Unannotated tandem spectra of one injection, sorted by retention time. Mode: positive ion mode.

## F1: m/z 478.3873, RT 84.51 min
- DOMINANT (> 33 %): 322.914 / 419.852
- INTERMEDIATE (8–33 %): 263.902 / 304.904 / 360.838
- MINOR (≤ 8 %): 109.101 / 111.116 / 117.891 / 139.052 / 144.842 / 151.147 / 212.222 / 243.213 / 259.866 / 264.862 / 278.162 / 281.908 / 320.069 / 355.883 / 378.242 / 381.397

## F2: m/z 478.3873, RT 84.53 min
- DOMINANT (> 33 %): 460.436 / 461.396
- INTERMEDIATE (8–33 %): 391.419 / 417.477 / 418.362 / 419.354 / 420.305 / 421.233 / 442.350 / 443.401 / 459.513 / 470.170
- MINOR (≤ 8 %): 331.325 / 347.318 / 361.174 / 404.421 / 406.429 / 432.429 / 433.400 / 434.450 / 437.286 / 448.002

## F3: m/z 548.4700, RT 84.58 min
- DOMINANT (> 33 %): 108.009 / 123.119 / 133.085 / 141.905 / 189.193 / 264.271 / 283.303 / 388.193 / 525.243

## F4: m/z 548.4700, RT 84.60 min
- DOMINANT (> 33 %): 475.416 / 530.606 / 531.500
- INTERMEDIATE (8–33 %): 461.314 / 488.199 / 489.414 / 490.304 / 512.796 / 513.609 / 529.834 / 539.318 / 540.246
- MINOR (≤ 8 %): 251.253 / 418.369 / 463.422 / 471.458 / 491.200 / 492.559 / 503.082 / 504.491 / 526.929 / 532.606

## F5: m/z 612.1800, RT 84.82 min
- DOMINANT (> 33 %): 149.045 / 221.084 / 285.009 / 287.006 / 355.069 / 356.070 / 357.067
- INTERMEDIATE (8–33 %): 167.055 / 222.084 / 223.080 / 239.094 / 241.090 / 281.051 / 283.047 / 286.009 / 299.061 / 300.061 / 301.058 / 346.973 / 402.983 / 417.034 / 420.992

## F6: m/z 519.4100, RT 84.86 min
- DOMINANT (> 33 %): 501.464
- INTERMEDIATE (8–33 %): 281.089 / 459.281 / 461.443 / 483.481 / 502.416 / 503.239
- MINOR (≤ 8 %): 327.194 / 369.271 / 387.310 / 415.334 / 417.436 / 445.528 / 447.393 / 460.499 / 484.504 / 485.457 / 511.065

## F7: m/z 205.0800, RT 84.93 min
- DOMINANT (> 33 %): 163.192 / 187.180
- INTERMEDIATE (8–33 %): 135.124 / 145.128 / 163.964
- MINOR (≤ 8 %): 109.049 / 158.182 / 173.809 / 177.171 / 179.884 / 194.247

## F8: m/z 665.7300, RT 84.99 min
- DOMINANT (> 33 %): 609.491 / 646.974 / 647.878
- INTERMEDIATE (8–33 %): 352.401 / 553.407 / 608.488 / 648.807
- MINOR (≤ 8 %): 552.442 / 605.536 / 607.496 / 630.743

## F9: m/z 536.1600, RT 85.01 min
- DOMINANT (> 33 %): 149.045 / 281.051 / 299.061 / 415.036
- INTERMEDIATE (8–33 %): 167.055 / 221.084 / 223.063 / 341.017 / 344.976 / 359.028 / 417.856 / 476.869
- MINOR (≤ 8 %): 225.043 / 239.094 / 320.919 / 326.965 / 503.108

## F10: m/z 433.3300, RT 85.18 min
- DOMINANT (> 33 %): 98.984
- INTERMEDIATE (8–33 %): 208.953 / 210.950
- MINOR (≤ 8 %): 212.947 / 320.918

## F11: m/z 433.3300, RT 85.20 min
- DOMINANT (> 33 %): 320.973 / 322.948 / 415.342
- INTERMEDIATE (8–33 %): 127.107 / 141.159 / 208.910 / 210.984 / 275.227 / 289.202 / 293.288 / 307.250 / 318.947 / 416.374
- MINOR (≤ 8 %): 99.065 / 149.079 / 305.288 / 322.007 / 323.999 / 329.108 / 345.188 / 375.297 / 397.283

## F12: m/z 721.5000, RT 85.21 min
- DOMINANT (> 33 %): 184.073
- MINOR (≤ 8 %): 106.895 / 118.882 / 162.977 / 185.077 / 197.077 / 391.862 / 531.684 / 596.242 / 618.284 / 694.627

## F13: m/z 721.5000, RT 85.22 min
- DOMINANT (> 33 %): 703.738
- INTERMEDIATE (8–33 %): 184.079 / 533.538 / 535.442 / 581.854 / 589.591 / 595.449 / 597.817 / 619.294 / 633.359 / 647.746 / 660.822 / 661.552 / 689.426 / 702.742 / 704.708
- MINOR (≤ 8 %): 591.631 / 617.657 / 620.660 / 642.572 / 705.550 / 713.232

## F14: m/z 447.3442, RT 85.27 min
- DOMINANT (> 33 %): 141.117 / 289.105
- INTERMEDIATE (8–33 %): 85.098 / 99.128 / 307.255
- MINOR (≤ 8 %): 149.041 / 429.369 / 431.248

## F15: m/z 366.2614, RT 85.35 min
- DOMINANT (> 33 %): 306.279 / 348.307 / 349.244
- INTERMEDIATE (8–33 %): 307.179 / 308.216 / 309.211 / 321.967 / 324.311 / 330.310
- MINOR (≤ 8 %): 123.088 / 166.124 / 179.146 / 234.255 / 248.209 / 272.331 / 276.952 / 282.087 / 303.270 / 320.202 / 331.280 / 347.307 / 350.211

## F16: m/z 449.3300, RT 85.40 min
- DOMINANT (> 33 %): 141.104 / 289.325 / 290.267 / 291.240 / 431.415 / 432.349
- INTERMEDIATE (8–33 %): 85.118 / 142.180 / 279.271 / 288.040 / 307.225 / 308.331 / 309.365 / 369.280 / 379.443 / 387.463 / 389.417 / 391.362 / 433.348 / 434.242
- MINOR (≤ 8 %): 149.037 / 414.389

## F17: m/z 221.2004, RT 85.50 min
- DOMINANT (> 33 %): 203.184
- INTERMEDIATE (8–33 %): 109.134 / 123.019 / 151.032 / 165.093 / 179.169 / 193.120 / 203.977
- MINOR (≤ 8 %): 118.138 / 133.083 / 148.929 / 150.024 / 162.079 / 177.162 / 179.795

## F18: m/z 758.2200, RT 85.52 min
- DOMINANT (> 33 %): 184.073 / 299.061
- INTERMEDIATE (8–33 %): 149.045 / 221.084 / 225.043 / 239.094 / 281.051 / 341.018 / 355.070 / 359.028 / 415.036 / 429.088 / 503.105
- MINOR (≤ 8 %): 167.056 / 285.009 / 344.977

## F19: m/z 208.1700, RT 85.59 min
- DOMINANT (> 33 %): 208.169
- MINOR (≤ 8 %): 166.159

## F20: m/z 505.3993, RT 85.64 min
- DOMINANT (> 33 %): 487.524
- INTERMEDIATE (8–33 %): 283.022 / 417.293 / 445.482 / 447.310 / 488.323 / 489.231
- MINOR (≤ 8 %): 271.102 / 281.111 / 282.138 / 323.203 / 333.285 / 335.128 / 393.446 / 405.375 / 427.418 / 431.373 / 441.354 / 457.390 / 461.393 / 469.811 / 497.396

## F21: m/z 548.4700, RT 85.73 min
- DOMINANT (> 33 %): 94.003 / 109.101 / 120.995 / 133.085 / 154.901 / 166.838 / 183.993 / 212.967 / 278.330 / 324.863 / 443.995 / 506.178
- INTERMEDIATE (8–33 %): 212.979

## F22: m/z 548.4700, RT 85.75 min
- DOMINANT (> 33 %): 475.480 / 530.514 / 531.454
- INTERMEDIATE (8–33 %): 418.126 / 471.410 / 488.423 / 489.458 / 490.543 / 491.544 / 512.582 / 532.425 / 540.330
- MINOR (≤ 8 %): 323.307 / 362.342 / 379.385 / 414.445 / 444.155 / 463.241 / 504.462 / 505.574 / 506.507 / 513.496

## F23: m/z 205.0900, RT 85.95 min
- DOMINANT (> 33 %): 139.010 / 149.110 / 187.217
- INTERMEDIATE (8–33 %): 113.134 / 145.184 / 161.134 / 177.067 / 188.076
- MINOR (≤ 8 %): 94.958 / 135.113 / 164.123

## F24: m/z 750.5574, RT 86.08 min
- DOMINANT (> 33 %): 364.408 / 732.794
- INTERMEDIATE (8–33 %): 387.177 / 390.406 / 517.964 / 533.392 / 626.802 / 643.785 / 649.490 / 652.712 / 665.783 / 689.823 / 690.651 / 691.820 / 692.696 / 707.627 / 714.836 / 715.690 / 733.728
- MINOR (≤ 8 %): 359.330 / 632.806 / 705.918

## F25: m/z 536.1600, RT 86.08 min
- DOMINANT (> 33 %): 149.045 / 281.051 / 299.061 / 415.036
- INTERMEDIATE (8–33 %): 167.055 / 221.084 / 223.063 / 341.017 / 344.976 / 359.028 / 417.857 / 476.869
- MINOR (≤ 8 %): 239.094 / 320.919 / 503.107

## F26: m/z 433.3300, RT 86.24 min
- DOMINANT (> 33 %): 98.984
- INTERMEDIATE (8–33 %): 208.953 / 210.949
- MINOR (≤ 8 %): 212.946 / 320.918 / 322.917 / 433.333

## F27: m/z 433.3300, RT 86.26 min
- DOMINANT (> 33 %): 320.958 / 322.940 / 415.462
- INTERMEDIATE (8–33 %): 127.081 / 149.017 / 275.082 / 289.117 / 293.224 / 319.006 / 321.993 / 416.395
- MINOR (≤ 8 %): 99.063 / 209.027 / 210.960 / 307.245 / 324.014 / 343.178 / 345.150 / 373.280 / 397.455

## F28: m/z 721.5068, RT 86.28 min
- DOMINANT (> 33 %): 595.494 / 661.501 / 703.774 / 704.745
- INTERMEDIATE (8–33 %): 184.097 / 571.256 / 573.609 / 589.514 / 601.671 / 603.661 / 606.785 / 633.558 / 647.722 / 663.666 / 675.680 / 680.064 / 684.932 / 685.732 / 686.608 / 703.075 / 705.611
- MINOR (≤ 8 %): 692.026

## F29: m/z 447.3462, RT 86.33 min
- DOMINANT (> 33 %): 141.053 / 289.114
- INTERMEDIATE (8–33 %): 85.108 / 99.094 / 307.193
- MINOR (≤ 8 %): 148.996 / 431.116

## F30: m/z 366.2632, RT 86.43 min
- DOMINANT (> 33 %): 348.292
- INTERMEDIATE (8–33 %): 292.195 / 306.253 / 338.420 / 349.225
- MINOR (≤ 8 %): 114.941 / 157.003 / 167.170 / 196.194 / 209.967 / 222.245 / 262.784 / 266.284 / 279.155 / 281.216 / 282.296 / 307.295 / 308.317 / 309.197 / 320.257 / 330.143 / 331.223

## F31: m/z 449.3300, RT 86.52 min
- DOMINANT (> 33 %): 289.102 / 290.164 / 291.212 / 431.370
- INTERMEDIATE (8–33 %): 141.112 / 142.075 / 308.369 / 309.270 / 389.289 / 391.384 / 413.365 / 432.358 / 433.186 / 441.141
- MINOR (≤ 8 %): 86.108 / 99.129 / 307.282 / 361.352 / 364.271 / 375.358 / 387.391 / 393.198

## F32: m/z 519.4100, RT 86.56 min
- DOMINANT (> 33 %): 459.316 / 501.447
- INTERMEDIATE (8–33 %): 431.437 / 445.396 / 461.337 / 473.450 / 474.990 / 475.895 / 502.422 / 503.245
- MINOR (≤ 8 %): 181.063 / 237.220 / 267.239 / 281.168 / 347.304 / 387.389 / 389.455 / 447.393 / 477.390 / 483.577 / 491.580 / 510.492

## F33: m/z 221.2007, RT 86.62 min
- DOMINANT (> 33 %): 203.228
- INTERMEDIATE (8–33 %): 149.096 / 161.124 / 162.101 / 165.167 / 175.164 / 193.155
- MINOR (≤ 8 %): 119.110 / 123.064 / 124.988 / 135.160 / 136.948 / 139.163 / 147.188 / 164.153 / 183.062 / 185.158 / 204.098

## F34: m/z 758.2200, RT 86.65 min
- DOMINANT (> 33 %): 184.073 / 299.061
- INTERMEDIATE (8–33 %): 149.045 / 221.084 / 225.042 / 239.094 / 281.051 / 341.017 / 355.069 / 359.028 / 415.036 / 429.088
- MINOR (≤ 8 %): 167.055 / 344.975 / 503.106

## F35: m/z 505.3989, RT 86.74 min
- DOMINANT (> 33 %): 487.518
- INTERMEDIATE (8–33 %): 281.160 / 283.092 / 417.058 / 445.388 / 447.437 / 496.971
- MINOR (≤ 8 %): 221.157 / 297.209 / 337.268 / 373.311 / 375.395 / 419.193 / 420.330 / 431.373 / 434.250 / 443.420 / 459.391 / 461.316 / 463.235 / 469.402 / 473.508

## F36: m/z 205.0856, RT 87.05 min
- DOMINANT (> 33 %): 135.113 / 147.006 / 149.004 / 187.216
- INTERMEDIATE (8–33 %): 109.131 / 121.128 / 133.026 / 137.172 / 145.108 / 160.974 / 163.089 / 164.012 / 177.130 / 188.086
- MINOR (≤ 8 %): 80.896

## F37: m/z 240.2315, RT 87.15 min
- DOMINANT (> 33 %): 181.124
- INTERMEDIATE (8–33 %): 100.066 / 141.158 / 164.102 / 180.083 / 222.133 / 223.147
- MINOR (≤ 8 %): 136.174 / 182.108 / 198.173

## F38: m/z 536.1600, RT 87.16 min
- DOMINANT (> 33 %): 149.045 / 281.051 / 299.061 / 415.036
- INTERMEDIATE (8–33 %): 167.055 / 221.084 / 223.063 / 344.976 / 359.028 / 417.856 / 476.869 / 503.106
- MINOR (≤ 8 %): 239.094 / 341.017

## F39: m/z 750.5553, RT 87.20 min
- DOMINANT (> 33 %): 364.378 / 732.649 / 733.692
- INTERMEDIATE (8–33 %): 361.273 / 387.000 / 390.380 / 392.393 / 518.235 / 626.669 / 631.149 / 663.419 / 665.476 / 690.692 / 691.661 / 704.750 / 707.464 / 708.414 / 714.754 / 715.626
- MINOR (≤ 8 %): 372.288 / 443.066 / 560.544

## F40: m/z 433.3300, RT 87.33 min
- DOMINANT (> 33 %): 98.984
- INTERMEDIATE (8–33 %): 208.953 / 210.950
- MINOR (≤ 8 %): 212.947 / 320.918

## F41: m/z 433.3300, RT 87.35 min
- DOMINANT (> 33 %): 275.134 / 320.939 / 322.953
- INTERMEDIATE (8–33 %): 127.035 / 141.134 / 210.986 / 289.204 / 293.129 / 307.270 / 319.105 / 322.015 / 415.433 / 416.364
- MINOR (≤ 8 %): 85.111 / 99.107 / 148.994 / 209.076 / 288.319 / 345.309 / 373.374 / 375.253 / 397.302

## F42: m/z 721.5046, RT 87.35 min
- DOMINANT (> 33 %): 184.073
- INTERMEDIATE (8–33 %): 211.090
- MINOR (≤ 8 %): 92.971 / 106.904 / 119.009 / 152.868 / 164.044 / 250.899 / 409.031 / 524.794 / 643.863 / 668.547

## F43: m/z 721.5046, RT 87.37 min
- DOMINANT (> 33 %): 661.690 / 703.061 / 703.746 / 704.717
- INTERMEDIATE (8–33 %): 184.158 / 580.868 / 594.815 / 595.542 / 606.941 / 609.686 / 627.532 / 647.568 / 660.798 / 663.644 / 685.769 / 686.672
- MINOR (≤ 8 %): 283.333 / 533.631 / 596.305 / 621.161 / 624.727 / 685.016

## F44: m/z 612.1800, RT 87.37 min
- DOMINANT (> 33 %): 355.069 / 356.070 / 357.067
- INTERMEDIATE (8–33 %): 149.045 / 221.084 / 223.081 / 239.094 / 281.051 / 285.009 / 287.006 / 299.061 / 301.058 / 402.982 / 417.034
- MINOR (≤ 8 %): 222.085 / 241.091 / 283.048 / 286.009 / 300.062 / 415.035 / 420.991 / 491.053

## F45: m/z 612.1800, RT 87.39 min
- DOMINANT (> 33 %): 355.069 / 356.061 / 357.058
- INTERMEDIATE (8–33 %): 594.583 / 595.411
- MINOR (≤ 8 %): 283.116 / 371.167 / 373.192 / 552.375 / 579.217 / 593.581

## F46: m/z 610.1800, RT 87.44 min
- DOMINANT (> 33 %): 355.070
- INTERMEDIATE (8–33 %): 149.045 / 221.084 / 239.095 / 281.051 / 285.009 / 296.331 / 297.334 / 299.062 / 352.393 / 353.397 / 400.984 / 415.036 / 591.663
- MINOR (≤ 8 %): 167.055 / 344.976 / 418.995 / 592.664

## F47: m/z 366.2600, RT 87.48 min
- DOMINANT (> 33 %): 101.060 / 123.117 / 148.980 / 179.167 / 179.176 / 180.174 / 198.181 / 239.187 / 244.132 / 297.319 / 330.205 / 348.210 / 348.328

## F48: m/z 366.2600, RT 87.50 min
- DOMINANT (> 33 %): 348.313 / 349.325
- INTERMEDIATE (8–33 %): 182.229 / 233.269 / 238.177 / 239.272 / 246.290 / 251.270 / 266.240 / 279.966 / 295.800 / 305.291 / 306.248 / 309.134 / 311.355 / 322.235 / 330.209 / 331.204
- MINOR (≤ 8 %): 247.293 / 263.289 / 292.309 / 307.255

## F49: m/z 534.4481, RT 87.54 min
- DOMINANT (> 33 %): 516.475 / 517.407
- INTERMEDIATE (8–33 %): 449.308 / 473.871 / 474.473 / 476.299 / 493.175 / 502.499
- MINOR (≤ 8 %): 351.293 / 385.286 / 404.434 / 406.380 / 439.651 / 446.327 / 448.452 / 450.095 / 471.536 / 475.167 / 477.401 / 498.559 / 499.482 / 526.021

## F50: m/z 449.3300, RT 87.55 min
- DOMINANT (> 33 %): 141.074 / 289.283 / 290.266 / 291.138 / 431.376 / 449.326
- INTERMEDIATE (8–33 %): 99.047 / 143.147 / 181.171 / 267.187 / 305.221 / 309.361 / 389.415 / 391.247 / 405.484 / 413.464 / 432.340 / 433.206 / 441.040
- MINOR (≤ 8 %): 279.184 / 308.203 / 337.294

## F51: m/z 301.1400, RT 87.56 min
- DOMINANT (> 33 %): 273.338 / 283.220
- INTERMEDIATE (8–33 %): 169.128 / 170.922 / 180.176 / 183.176 / 189.168 / 227.114 / 241.955 / 243.125 / 245.217 / 253.197 / 259.177 / 284.184
- MINOR (≤ 8 %): 104.144 / 136.879 / 179.020 / 213.264 / 230.864 / 257.147 / 265.295

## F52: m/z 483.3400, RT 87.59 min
- DOMINANT (> 33 %): 423.372 / 465.480 / 466.520
- INTERMEDIATE (8–33 %): 227.233 / 277.209 / 283.311 / 309.293 / 343.315 / 365.351 / 385.326 / 395.351 / 396.420 / 409.348 / 424.424 / 425.396 / 437.438 / 441.447 / 447.540 / 464.490 / 475.001
- MINOR (≤ 8 %): 291.297 / 399.214

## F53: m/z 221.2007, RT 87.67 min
- DOMINANT (> 33 %): 203.201
- INTERMEDIATE (8–33 %): 161.067 / 165.206 / 179.087
- MINOR (≤ 8 %): 122.164 / 151.166 / 166.000 / 177.095

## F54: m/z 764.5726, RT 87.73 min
- DOMINANT (> 33 %): 623.588 / 730.108 / 746.797 / 747.788
- INTERMEDIATE (8–33 %): 183.993 / 425.174 / 460.541 / 506.653 / 534.412 / 579.464 / 632.600 / 667.731 / 676.734 / 679.635 / 687.826 / 704.613 / 705.599 / 706.666 / 721.715 / 728.999 / 748.752 / 755.582

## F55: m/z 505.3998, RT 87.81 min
- DOMINANT (> 33 %): 487.468
- INTERMEDIATE (8–33 %): 281.053 / 283.117 / 343.118 / 417.225 / 445.341 / 447.255 / 488.538 / 497.157
- MINOR (≤ 8 %): 209.101 / 361.138 / 363.327 / 377.205 / 411.430 / 420.194 / 421.283 / 443.461 / 446.265 / 449.400 / 463.679 / 469.471 / 470.357

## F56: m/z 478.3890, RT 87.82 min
- DOMINANT (> 33 %): 322.914 / 360.838 / 419.852
- INTERMEDIATE (8–33 %): 304.904
- MINOR (≤ 8 %): 102.128 / 106.905 / 109.101 / 123.116 / 152.035 / 164.110 / 196.019 / 196.988 / 255.003 / 263.900 / 309.235 / 418.856

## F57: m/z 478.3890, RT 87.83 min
- DOMINANT (> 33 %): 419.197 / 460.458 / 461.351
- INTERMEDIATE (8–33 %): 379.301 / 391.235 / 393.078 / 404.333 / 417.675 / 420.151 / 421.365 / 437.255 / 442.349 / 443.388 / 459.820
- MINOR (≤ 8 %): 307.272 / 321.190 / 323.309 / 329.256 / 360.433 / 361.326 / 433.194 / 462.460

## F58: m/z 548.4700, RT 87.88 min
- DOMINANT (> 33 %): 98.887 / 114.047 / 114.856 / 133.086 / 175.098 / 251.821 / 263.311 / 398.488 / 525.275

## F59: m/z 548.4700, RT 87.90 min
- DOMINANT (> 33 %): 475.465 / 530.474 / 531.488
- INTERMEDIATE (8–33 %): 305.266 / 419.361 / 463.415 / 471.414 / 488.386 / 489.422 / 490.462 / 539.863
- MINOR (≤ 8 %): 312.381 / 418.436 / 460.478 / 464.210 / 485.097 / 487.492 / 491.330 / 505.434 / 512.513 / 516.356 / 520.730

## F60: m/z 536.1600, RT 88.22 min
- DOMINANT (> 33 %): 149.045 / 281.051 / 299.062 / 415.036
- INTERMEDIATE (8–33 %): 167.055 / 221.084 / 223.063 / 344.976 / 359.028 / 476.870 / 503.107
- MINOR (≤ 8 %): 239.095 / 320.919 / 341.018 / 417.857

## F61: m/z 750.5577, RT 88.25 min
- DOMINANT (> 33 %): 732.618 / 733.660
- INTERMEDIATE (8–33 %): 364.356 / 387.313 / 390.366 / 609.632 / 626.763 / 632.910 / 665.483 / 674.581 / 689.822 / 690.630 / 714.738
- MINOR (≤ 8 %): 184.109 / 367.261 / 521.535 / 576.697 / 656.543 / 666.266 / 676.527 / 706.758 / 715.763

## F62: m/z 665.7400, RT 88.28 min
- DOMINANT (> 33 %): 665.736
- INTERMEDIATE (8–33 %): 352.393 / 353.396
- MINOR (≤ 8 %): 338.378 / 356.388 / 357.392 / 646.721 / 647.725

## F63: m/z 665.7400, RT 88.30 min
- DOMINANT (> 33 %): 609.504
- INTERMEDIATE (8–33 %): 553.459 / 608.586 / 646.921 / 647.797 / 648.755
- MINOR (≤ 8 %): 552.453 / 607.386 / 610.385 / 630.707

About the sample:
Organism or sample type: Homo sapiens
Instrument: LTQ Orbitrap Velos
Treatment: icMERS-CoV infection
Material: primary lung fibroblasts
Time: 12 h
Method: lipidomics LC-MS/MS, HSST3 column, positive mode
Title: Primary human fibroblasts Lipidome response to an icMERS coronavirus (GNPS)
